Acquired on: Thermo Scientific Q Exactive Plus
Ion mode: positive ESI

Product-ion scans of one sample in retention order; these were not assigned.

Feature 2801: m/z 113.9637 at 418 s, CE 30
51.937,"98"  52.292,"128"  67.929,"999"  73.677,"112"  97.422,"354"

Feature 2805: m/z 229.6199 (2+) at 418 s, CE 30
98.051,"359"  110.051,"274"  111.059,"208"  131.075,"599"  139.090,"997"  139.592,"236"  144.082,"865"  153.088,"999"  154.077,"214"  162.093,"419"

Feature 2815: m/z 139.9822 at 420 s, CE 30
53.707,"88"  55.106,"92"  67.811,"999"  97.424,"507"  97.430,"103"  104.697,"114"  116.966,"258"

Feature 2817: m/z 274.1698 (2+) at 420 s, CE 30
58.042,"102"  73.029,"344"  80.055,"143"  86.097,"49"  87.044,"62"  89.060,"999"  102.067,"136"  124.081,"79"  133.086,"399"  177.112,"94"

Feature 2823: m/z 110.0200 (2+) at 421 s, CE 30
57.251,"98"  64.687,"104"  67.844,"999"  84.057,"110"  93.602,"100"  97.423,"428"  116.450,"112"  120.052,"111"  128.971,"113"  220.320,"132"

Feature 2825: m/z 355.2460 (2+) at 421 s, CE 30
68.099,"160"  83.049,"999"  84.081,"79"  89.060,"129"  91.057,"71"  133.086,"111"  144.102,"68"  319.130,"97"  408.295,"113"  551.390,"215"

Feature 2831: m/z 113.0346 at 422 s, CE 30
64.437,"223"  68.272,"679"  68.276,"999"  68.434,"238"  88.299,"276"  97.422,"478"  97.427,"431"

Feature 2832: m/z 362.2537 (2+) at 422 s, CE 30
72.081,"65"  83.049,"999"  115.075,"63"  116.071,"62"  116.107,"138"  127.075,"51"  158.117,"220"  408.295,"53"  565.406,"236"  566.408,"60"

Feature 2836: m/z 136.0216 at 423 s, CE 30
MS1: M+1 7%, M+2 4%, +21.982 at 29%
50.750,"236"  61.194,"231"  61.520,"285"  66.048,"289"  70.605,"254"  85.321,"254"  94.357,"255"  122.236,"241"  134.203,"256"  136.021,"999"

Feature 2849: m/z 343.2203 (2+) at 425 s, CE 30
68.564,"183"  86.097,"167"  87.044,"999"  88.047,"87"  89.060,"614"  97.425,"122"  131.071,"70"  133.086,"348"  177.112,"158"  325.699,"71"

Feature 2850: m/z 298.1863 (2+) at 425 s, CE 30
68.434,"149"  70.604,"157"  87.044,"294"  89.060,"999"  103.039,"309"  133.086,"433"  177.113,"135"  224.443,"158"  414.059,"138"  477.137,"172"

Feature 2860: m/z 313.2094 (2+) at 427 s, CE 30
73.029,"47"  89.060,"400"  102.068,"61"  120.081,"999"  133.086,"196"  166.087,"65"  177.112,"90"  199.125,"42"  221.138,"52"  296.182,"74"

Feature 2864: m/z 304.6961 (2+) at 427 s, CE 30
58.042,"105"  73.029,"240"  80.055,"125"  87.044,"112"  89.060,"999"  102.068,"84"  133.086,"479"  177.112,"138"  180.102,"147"  181.105,"171"

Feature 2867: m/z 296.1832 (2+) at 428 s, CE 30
58.042,"68"  59.050,"48"  73.029,"257"  80.055,"219"  87.044,"86"  89.060,"999"  102.067,"105"  124.080,"66"  133.086,"464"  177.112,"103"

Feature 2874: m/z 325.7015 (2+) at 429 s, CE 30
59.050,"144"  73.029,"99"  80.054,"63"  87.044,"999"  89.060,"660"  98.984,"231"  101.060,"112"  131.070,"55"  133.086,"410"  177.112,"100"

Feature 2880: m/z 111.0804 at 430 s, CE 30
59.116,"310"  68.675,"999"  96.249,"286"  97.424,"526"

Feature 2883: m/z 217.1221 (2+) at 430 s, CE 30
58.996,"629"  81.070,"192"  85.029,"999"  86.990,"558"  87.044,"197"  105.000,"393"  109.065,"183"  109.101,"205"  162.112,"460"  312.217,"584"

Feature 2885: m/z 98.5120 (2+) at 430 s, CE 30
57.935,"211"  69.990,"129"  70.066,"190"  72.938,"247"  79.054,"198"  81.070,"999"  87.004,"438"  96.009,"141"  113.964,"282"  131.974,"149"

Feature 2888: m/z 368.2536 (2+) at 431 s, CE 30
68.225,"98"  72.081,"97"  83.049,"999"  113.060,"80"  116.070,"77"  116.107,"170"  158.118,"202"  368.254,"330"  577.405,"272"  578.406,"106"

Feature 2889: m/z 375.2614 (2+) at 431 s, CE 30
70.066,"77"  72.081,"73"  83.049,"999"  98.096,"70"  116.071,"305"  116.107,"148"  158.117,"203"  375.261,"183"  591.421,"239"  592.423,"70"

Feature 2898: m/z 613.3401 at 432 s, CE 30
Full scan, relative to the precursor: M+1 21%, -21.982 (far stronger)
86.097,"7"  372.773,"5"  497.676,"6"  552.890,"6"  613.340,"999"

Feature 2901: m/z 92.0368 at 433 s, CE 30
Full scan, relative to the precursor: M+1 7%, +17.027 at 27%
52.019,"294"  59.931,"379"  89.002,"999"

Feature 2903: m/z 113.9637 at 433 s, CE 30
56.782,"132"  59.259,"125"  66.265,"126"  68.053,"999"  74.978,"131"  95.393,"162"  97.425,"519"

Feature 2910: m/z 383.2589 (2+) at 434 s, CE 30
67.775,"101"  72.081,"86"  83.049,"999"  115.075,"82"  116.070,"103"  116.107,"158"  158.118,"253"  383.260,"73"  607.416,"275"  608.419,"81"

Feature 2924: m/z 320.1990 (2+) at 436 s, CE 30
68.517,"129"  73.029,"115"  87.044,"397"  89.060,"999"  103.039,"408"  131.070,"124"  133.086,"549"  177.112,"279"  206.115,"121"  303.172,"265"

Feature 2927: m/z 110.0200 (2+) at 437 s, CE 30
51.856,"221"  54.860,"223"  68.261,"999"  97.422,"442"  97.428,"438"  101.930,"205"  108.094,"211"  153.346,"248"  180.147,"255"  215.933,"208"

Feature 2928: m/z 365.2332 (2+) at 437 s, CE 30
73.029,"83"  83.049,"149"  87.044,"999"  89.060,"586"  97.422,"76"  131.070,"91"  133.086,"310"  177.112,"82"  221.138,"62"  347.716,"127"

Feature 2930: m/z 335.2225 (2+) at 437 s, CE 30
73.029,"126"  80.055,"122"  89.060,"999"  97.427,"153"  102.067,"116"  133.086,"520"  177.112,"265"  221.138,"134"  318.196,"375"  318.698,"103"

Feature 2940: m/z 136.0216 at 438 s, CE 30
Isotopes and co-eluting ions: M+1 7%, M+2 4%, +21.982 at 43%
73.956,"221"  131.899,"212"  136.022,"999"

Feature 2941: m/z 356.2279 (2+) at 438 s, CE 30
59.050,"40"  68.459,"42"  73.029,"52"  87.044,"999"  89.060,"189"  101.060,"130"  131.070,"36"  133.086,"111"  242.958,"97"  339.201,"181"
